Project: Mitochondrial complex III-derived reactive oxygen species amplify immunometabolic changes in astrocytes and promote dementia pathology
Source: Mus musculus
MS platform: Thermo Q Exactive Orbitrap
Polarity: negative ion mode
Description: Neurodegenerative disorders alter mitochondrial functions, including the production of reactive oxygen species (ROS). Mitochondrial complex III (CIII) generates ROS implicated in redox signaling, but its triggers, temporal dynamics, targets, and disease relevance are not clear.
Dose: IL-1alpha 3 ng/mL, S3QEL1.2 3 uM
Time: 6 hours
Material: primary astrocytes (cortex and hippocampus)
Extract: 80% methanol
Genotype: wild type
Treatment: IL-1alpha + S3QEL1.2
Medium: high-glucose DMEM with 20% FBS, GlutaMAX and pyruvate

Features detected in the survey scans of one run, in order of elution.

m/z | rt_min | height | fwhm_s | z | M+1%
170.021 | 2.33 | 2.4e4 | 112 | - | -
165.019 | 2.33 | 2.4e4 | 340 | - | -
285.207 | 2.35 | 5.0e4 | 19 | - | -
253.144 | 2.35 | 4.9e4 | 14 | - | -
167.837 | 2.35 | 3.3e4 | 174 | - | -
232.994 | 2.35 | 2.5e4 | 9 | - | -
169.123 | 2.37 | 5.9e4 | 13 | - | -
452.278 | 2.37 | 3.8e4 | 25 | - | -
214.153 | 2.40 | 2.6e4 | 14 | - | -
369.219 | 2.40 | 2.4e4 | 17 | - | -
199.007 | 2.42 | 3.5e4 | 17 | - | -
249.032 | 2.42 | 3.4e4 | 10 | - | -
187.134 | 2.46 | 8.8e4 | 11 | - | -
144.045 | 2.46 | 4.8e4 | 12 | - | -
254.030 | 2.46 | 4.3e4 | 11 | - | -
483.169 | 2.46 | 4.3e4 | 16 | - | -
526.315 | 2.46 | 3.6e4 | 22 | - | -
229.181 | 2.46 | 2.4e4 | 19 | - | -
270.025 | 2.48 | 6.4e4 | 9 | - | -
194.906 | 2.50 | 4.1e4 | 58 | - | -
208.934 | 2.50 | 3.2e4 | 37 | - | -
150.002 | 2.50 | 3.1e4 | 187 | - | -
199.134 | 2.53 | 4.9e4 | 25 | - | -
155.108 | 2.53 | 3.9e4 | 20 | - | -
270.117 | 2.53 | 3.4e4 | 19 | - | -
351.217 | 2.55 | 9.4e4 | 13 | 1 | 19
201.113 | 2.57 | 4.6e4 | 13 | - | -
329.190 | 2.59 | 6.1e4 | 15 | - | -
277.017 | 2.62 | 2.8e4 | 12 | - | -
599.320 | 2.62 | 2.4e4 | 25 | - | -
498.289 | 2.64 | 3.3e5 | 20 | 1 | 28
248.080 | 2.64 | 4.3e4 | 23 | - | -
183.004 | 2.64 | 2.9e4 | 12 | - | -
215.165 | 2.66 | 1.0e5 | 15 | - | -
271.985 | 2.66 | 4.5e4 | 8 | - | -
287.223 | 2.66 | 3.1e4 | 25 | - | -
173.118 | 2.70 | 5.6e4 | 13 | - | -
211.097 | 2.73 | 1.3e5 | 12 | 1 | 12
522.283 | 2.73 | 3.2e4 | 25 | - | -
227.129 | 2.73 | 2.4e4 | 37 | - | -
221.118 | 2.77 | 7.0e4 | 12 | - | -
351.033 | 2.79 | 1.0e5 | 11 | 1 | 21
121.041 | 2.79 | 3.1e4 | 8 | - | -
226.018 | 2.82 | 7.0e4 | 9 | - | -
154.928 | 2.82 | 3.3e4 | 124 | - | -
281.059 | 2.84 | 8.3e4 | 13 | 2 | 26
185.118 | 2.86 | 8.1e4 | 23 | - | -
168.103 | 2.86 | 5.7e4 | 8 | - | -
301.157 | 2.88 | 1.1e5 | 12 | 1 | 15
201.149 | 2.88 | 9.2e4 | 7 | - | -
329.169 | 2.88 | 3.2e4 | 12 | - | -
353.233 | 2.88 | 2.5e4 | 9 | - | -
159.102 | 2.91 | 2.1e5 | 7 | - | -
188.039 | 2.91 | 9.2e4 | 5 | - | -
245.139 | 2.91 | 5.5e4 | 5 | - | -
203.002 | 2.91 | 3.9e4 | 9 | - | -
197.082 | 2.91 | 3.7e4 | 9 | - | -
127.076 | 2.91 | 3.6e4 | 208 | - | -
347.243 | 2.91 | 3.0e4 | 5 | - | -
229.144 | 2.91 | 2.9e4 | 11 | - | -
213.113 | 2.91 | 2.8e4 | 8 | - | -
448.306 | 2.93 | 2.8e5 | 11 | 1 | 27
171.103 | 2.93 | 1.5e5 | 29 | 1 | 8
183.102 | 2.93 | 1.1e5 | 8 | - | -
145.087 | 2.93 | 8.4e4 | 7 | - | -
182.988 | 2.93 | 5.3e4 | 180 | - | -
272.124 | 2.93 | 4.4e4 | 9 | - | -
185.028 | 2.93 | 2.6e4 | 8 | - | -
159.015 | 2.95 | 4.9e4 | 203 | - | -
187.134 | 2.95 | 3.2e4 | 16 | - | -
228.160 | 2.97 | 4.3e4 | 8 | - | -
514.284 | 3.00 | 3.3e4 | 21 | - | -
112.980 | 3.02 | 4.6e4 | 17 | - | -
285.126 | 3.02 | 3.2e4 | 21 | - | -
194.046 | 3.04 | 2.5e4 | 47 | - | -
211.010 | 3.08 | 5.8e4 | 17 | - | -
113.017 | 3.08 | 3.5e4 | 21 | - | -
180.926 | 3.08 | 2.8e4 | 104 | - | -
239.997 | 3.08 | 2.7e4 | 19 | - | -
182.046 | 3.13 | 1.9e5 | 25 | 1 | 9
101.981 | 3.13 | 5.4e4 | 33 | - | -
172.991 | 3.17 | 2.0e5 | 17 | 1 | 8
197.963 | 3.17 | 1.5e5 | 17 | - | -
112.990 | 3.17 | 1.4e5 | 19 | - | -
226.978 | 3.17 | 1.2e5 | 16 | - | -
170.944 | 3.17 | 8.3e4 | 18 | - | -
248.960 | 3.17 | 3.7e4 | 13 | - | -
172.941 | 3.17 | 2.9e4 | 14 | - | -
112.978 | 3.17 | 2.4e4 | 21 | - | -
112.982 | 3.19 | 1.3e5 | 14 | - | -
194.988 | 3.19 | 1.2e5 | 18 | - | -
152.978 | 3.19 | 4.2e4 | 15 | - | -
113.018 | 3.21 | 2.8e4 | 9 | - | -
163.040 | 3.26 | 1.5e5 | 35 | - | -
165.979 | 3.26 | 6.1e4 | 17 | - | -
74.962 | 3.26 | 3.4e4 | 155 | - | -
160.907 | 3.30 | 2.9e4 | 46 | - | -
100.986 | 3.34 | 5.5e4 | 277 | - | -
156.965 | 3.36 | 4.3e4 | 183 | - | -
121.041 | 3.39 | 7.9e4 | 20 | - | -
118.904 | 3.39 | 6.8e4 | 18 | - | -
116.907 | 3.41 | 7.6e4 | 18 | - | -
120.901 | 3.41 | 2.4e4 | 18 | - | -
115.076 | 3.43 | 2.3e5 | 62 | 1 | 9
222.937 | 3.43 | 6.0e4 | 117 | - | -
162.894 | 3.43 | 2.9e4 | 20 | - | -
160.897 | 3.45 | 3.2e4 | 17 | - | -
142.025 | 3.49 | 3.0e4 | 198 | - | -
181.062 | 3.49 | 2.5e4 | 189 | - | -
122.025 | 3.54 | 3.6e5 | 17 | - | -
159.030 | 3.54 | 1.2e5 | 32 | - | -
204.970 | 3.54 | 7.5e4 | 234 | - | -
105.019 | 3.54 | 7.4e4 | 11 | - | -
277.059 | 3.56 | 1.3e5 | 24 | 1 | 13
241.083 | 3.56 | 1.2e5 | 25 | 1 | 12
301.104 | 3.58 | 6.6e4 | 25 | - | -
121.041 | 3.58 | 4.8e4 | 5 | - | -
304.078 | 3.58 | 3.9e4 | 24 | - | -
149.061 | 3.63 | 8.2e4 | 42 | 1 | 14
100.946 | 3.71 | 2.5e5 | 13 | - | -
165.078 | 3.71 | 2.7e4 | 21 | - | -
94.925 | 3.76 | 6.9e4 | 131 | - | -
188.986 | 3.80 | 1.4e5 | 16 | - | -
121.944 | 3.87 | 1.2e5 | 190 | - | -
92.928 | 3.96 | 1.1e5 | 127 | - | -
159.066 | 3.98 | 1.1e5 | 21 | - | -
236.093 | 3.98 | 4.9e4 | 28 | - | -
281.124 | 4.05 | 4.8e4 | 37 | - | -
119.947 | 4.07 | 3.6e5 | 182 | - | -
156.912 | 4.07 | 1.7e5 | 13 | - | -
158.910 | 4.07 | 9.8e4 | 11 | - | -
202.108 | 4.07 | 9.1e4 | 32 | - | -
112.922 | 4.07 | 5.2e4 | 8 | - | -
160.907 | 4.07 | 3.3e4 | 29 | - | -
206.082 | 4.09 | 1.4e5 | 29 | - | -
105.019 | 4.14 | 7.0e4 | 23 | - | -
147.012 | 4.14 | 6.3e4 | 23 | - | -
131.071 | 4.16 | 9.0e4 | 35 | - | -
150.056 | 4.16 | 8.9e4 | 20 | - | -
204.043 | 4.16 | 7.0e4 | 17 | - | -
206.040 | 4.16 | 2.7e4 | 17 | - | -
165.055 | 4.27 | 8.0e4 | 36 | - | -
169.087 | 4.29 | 7.8e4 | 26 | - | -
217.108 | 4.32 | 1.1e5 | 29 | 1 | 11
412.010 | 4.36 | 4.1e4 | 22 | - | -
105.019 | 4.38 | 7.3e4 | 15 | - | -
438.026 | 4.40 | 1.5e5 | 18 | - | -
122.072 | 4.40 | 7.4e4 | 124 | - | -
474.097 | 4.40 | 3.4e4 | 13 | - | -
411.007 | 4.43 | 1.8e5 | 22 | - | -
432.989 | 4.43 | 5.8e4 | 21 | 1 | 24
173.118 | 4.43 | 5.0e4 | 45 | - | -
458.037 | 4.43 | 3.0e4 | 21 | - | -
116.043 | 4.43 | 2.9e4 | 28 | - | -
495.060 | 4.43 | 2.9e4 | 20 | 1 | 40
122.025 | 4.45 | 3.4e5 | 81 | - | -
375.030 | 4.45 | 2.2e5 | 21 | 1 | 19
371.059 | 4.45 | 2.2e5 | 24 | 1 | 23
447.078 | 4.45 | 7.0e4 | 18 | 1 | 26
413.004 | 4.45 | 6.4e4 | 22 | - | -
729.087 | 4.45 | 6.4e4 | 14 | 1 | 39
391.005 | 4.45 | 4.3e4 | 21 | - | -
88.264 | 4.45 | 3.1e4 | 18 | - | -
168.999 | 4.45 | 3.1e4 | 36 | - | -
414.235 | 4.45 | 2.7e4 | 32 | - | -
372.156 | 4.47 | 5.0e4 | 79 | - | -
439.030 | 4.47 | 3.5e4 | 14 | - | -
435.052 | 4.49 | 1.4e5 | 20 | 1 | 22
353.067 | 4.49 | 4.8e4 | 20 | - | -
765.158 | 4.49 | 2.7e4 | 13 | - | -
172.098 | 4.51 | 3.2e5 | 22 | 1 | 8
457.034 | 4.51 | 1.1e5 | 21 | - | -
517.042 | 4.51 | 3.2e4 | 20 | - | -
473.007 | 4.53 | 4.6e4 | 20 | - | -
290.063 | 4.58 | 6.9e4 | 19 | - | -
263.044 | 4.60 | 2.0e5 | 17 | 1 | 13
227.067 | 4.60 | 1.4e5 | 19 | 1 | 10
287.088 | 4.60 | 6.8e4 | 19 | - | -
231.943 | 4.71 | 3.6e4 | 7 | - | -
148.970 | 4.71 | 2.5e4 | 12 | - | -
206.974 | 4.74 | 3.3e4 | 12 | - | -
105.019 | 4.78 | 7.0e4 | 33 | - | -
464.301 | 4.80 | 2.8e4 | 27 | - | -
158.082 | 4.83 | 1.8e5 | 24 | 1 | 10
141.011 | 4.91 | 2.6e4 | 181 | - | -
220.065 | 4.94 | 3.6e4 | 22 | - | -
128.018 | 4.96 | 3.7e4 | 23 | - | -
241.018 | 5.03 | 3.6e4 | 68 | - | -
122.025 | 5.05 | 3.1e5 | 5 | - | -
126.002 | 5.05 | 3.2e4 | 16 | - | -
116.972 | 5.07 | 2.9e5 | 128 | - | -
169.992 | 5.07 | 3.5e4 | 16 | - | -
220.944 | 5.07 | 3.0e4 | 95 | - | -
188.093 | 5.09 | 6.3e4 | 16 | - | -
209.045 | 5.14 | 3.6e5 | 15 | 1 | 11
118.969 | 5.14 | 1.1e5 | 123 | - | -
149.028 | 5.16 | 3.4e4 | 13 | - | -
286.974 | 5.16 | 3.1e4 | 98 | - | -
511.288 | 5.16 | 2.8e4 | 23 | - | -
122.033 | 5.21 | 4.3e4 | 46 | - | -
